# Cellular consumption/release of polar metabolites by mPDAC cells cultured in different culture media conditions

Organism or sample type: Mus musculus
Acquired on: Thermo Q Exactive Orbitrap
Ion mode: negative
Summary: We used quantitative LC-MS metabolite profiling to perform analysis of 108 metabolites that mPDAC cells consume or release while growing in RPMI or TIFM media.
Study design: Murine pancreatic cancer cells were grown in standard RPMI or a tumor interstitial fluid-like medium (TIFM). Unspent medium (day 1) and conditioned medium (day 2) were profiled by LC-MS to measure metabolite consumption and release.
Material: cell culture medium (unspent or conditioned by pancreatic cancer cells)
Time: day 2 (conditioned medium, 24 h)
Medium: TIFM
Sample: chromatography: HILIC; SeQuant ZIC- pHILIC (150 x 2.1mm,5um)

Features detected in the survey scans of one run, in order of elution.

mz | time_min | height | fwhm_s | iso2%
111.010 | 10.07 | 9.5e4 | 12 | -
320.097 | 10.07 | 8.3e4 | 8 | -
205.037 | 10.07 | 7.9e4 | 14 | -
94.990 | 10.07 | 5.1e4 | 7 | -
170.047 | 10.07 | 4.4e4 | 9 | -
94.973 | 10.07 | 4.1e4 | 11 | -
123.991 | 10.07 | 3.9e4 | 9 | -
341.112 | 10.07 | 3.9e4 | 14 | -
190.062 | 10.07 | 3.2e4 | 13 | -
341.982 | 10.07 | 3.2e4 | 21 | -
143.073 | 10.07 | 2.7e4 | 11 | -
154.089 | 10.07 | 2.6e4 | 12 | -
173.011 | 10.09 | 8.4e4 | 11 | -
144.068 | 10.09 | 4.9e4 | 12 | -
177.071 | 10.09 | 4.5e4 | 11 | -
197.086 | 10.09 | 4.3e4 | 11 | -
400.953 | 10.09 | 2.2e4 | 13 | -
194.078 | 10.10 | 2.3e5 | 11 | -
145.052 | 10.10 | 1.5e5 | 12 | -
166.064 | 10.10 | 4.5e4 | 11 | -
421.007 | 10.10 | 4.0e4 | 9 | -
168.701 | 10.10 | 3.1e4 | 14 | -
404.953 | 10.10 | 2.8e4 | 6 | -
418.004 | 10.10 | 2.7e4 | 11 | -
310.999 | 10.10 | 2.6e4 | 9 | -
399.026 | 10.10 | 2.4e4 | 11 | -
199.956 | 10.10 | 2.2e4 | 22 | -
278.045 | 10.10 | 2.1e4 | 8 | -
302.975 | 10.12 | 9.8e4 | 15 | -
167.005 | 10.12 | 4.7e4 | 20 | -
150.088 | 10.12 | 4.3e4 | 12 | -
447.026 | 10.12 | 3.0e4 | 10 | -
155.948 | 10.12 | 3.0e4 | 10 | -
357.942 | 10.12 | 2.7e4 | 14 | -
309.027 | 10.12 | 2.7e4 | 8 | -
668.032 | 10.12 | 2.6e4 | 8 | -
162.050 | 10.12 | 2.5e4 | 11 | -
546.022 | 10.12 | 2.4e4 | 7 | -
274.010 | 10.14 | 1.6e5 | 26 | -
270.105 | 10.14 | 1.3e5 | 15 | -
301.978 | 10.14 | 1.1e5 | 14 | -
132.924 | 10.14 | 7.3e4 | 17 | -
369.048 | 10.14 | 7.2e4 | 10 | -
195.908 | 10.14 | 4.7e4 | 25 | -
164.985 | 10.14 | 3.5e4 | 35 | -
362.024 | 10.14 | 3.1e4 | 10 | -
277.014 | 10.14 | 2.9e4 | 7 | -
130.958 | 10.14 | 2.9e4 | 6 | -
341.034 | 10.14 | 2.8e4 | 9 | -
136.044 | 10.14 | 2.6e4 | 11 | -
260.983 | 10.14 | 2.5e4 | 14 | -
286.914 | 10.16 | 1.5e5 | 12 | -
378.957 | 10.16 | 1.4e5 | 13 | -
116.929 | 10.16 | 1.0e5 | 18 | -
305.014 | 10.16 | 7.9e4 | 14 | -
319.030 | 10.16 | 6.5e4 | 13 | -
453.931 | 10.16 | 4.9e4 | 10 | -
96.973 | 10.16 | 4.2e4 | 7 | -
229.974 | 10.16 | 4.1e4 | 8 | -
166.959 | 10.16 | 3.3e4 | 14 | -
137.988 | 10.16 | 2.7e4 | 8 | -
380.953 | 10.16 | 2.4e4 | 12 | -
94.984 | 10.18 | 9.9e4 | 14 | -
310.905 | 10.18 | 9.0e4 | 11 | -
288.911 | 10.18 | 7.0e4 | 13 | -
159.490 | 10.18 | 4.3e4 | 28 | -
234.923 | 10.18 | 4.0e4 | 14 | -
277.967 | 10.18 | 3.7e4 | 13 | -
336.901 | 10.18 | 3.3e4 | 14 | -
140.920 | 10.18 | 2.9e4 | 13 | -
311.904 | 10.18 | 2.4e4 | 6 | -
98.808 | 10.18 | 2.0e4 | 12 | -
174.956 | 10.20 | 2.2e5 | 13 | -
313.933 | 10.20 | 1.0e5 | 14 | -
209.936 | 10.20 | 1.0e5 | 13 | -
254.884 | 10.20 | 9.6e4 | 12 | -
252.886 | 10.20 | 9.2e4 | 12 | -
233.926 | 10.20 | 6.6e4 | 8 | -
236.955 | 10.20 | 5.0e4 | 17 | -
225.101 | 10.20 | 4.8e4 | 14 | -
106.041 | 10.20 | 4.0e4 | 8 | -
142.918 | 10.20 | 3.4e4 | 14 | -
237.952 | 10.20 | 3.2e4 | 15 | -
292.894 | 10.20 | 3.1e4 | 8 | -
78.920 | 10.20 | 3.0e4 | 11 | -
269.966 | 10.20 | 2.5e4 | 7 | -
105.937 | 10.20 | 2.1e4 | 10 | -
184.969 | 10.20 | 2.0e4 | 12 | -
154.949 | 10.22 | 2.4e5 | 13 | -
272.885 | 10.22 | 6.7e4 | 14 | -
138.060 | 10.22 | 4.7e4 | 10 | -
324.046 | 10.22 | 3.6e4 | 10 | -
211.933 | 10.22 | 3.1e4 | 12 | -
251.034 | 10.22 | 2.6e4 | 5 | -
217.085 | 10.24 | 2.0e5 | 11 | -
358.991 | 10.24 | 1.4e5 | 7 | -
247.992 | 10.24 | 1.0e5 | 9 | -
355.981 | 10.24 | 9.8e4 | 7 | -
265.085 | 10.24 | 8.1e4 | 14 | -
293.131 | 10.24 | 5.1e4 | 7 | -
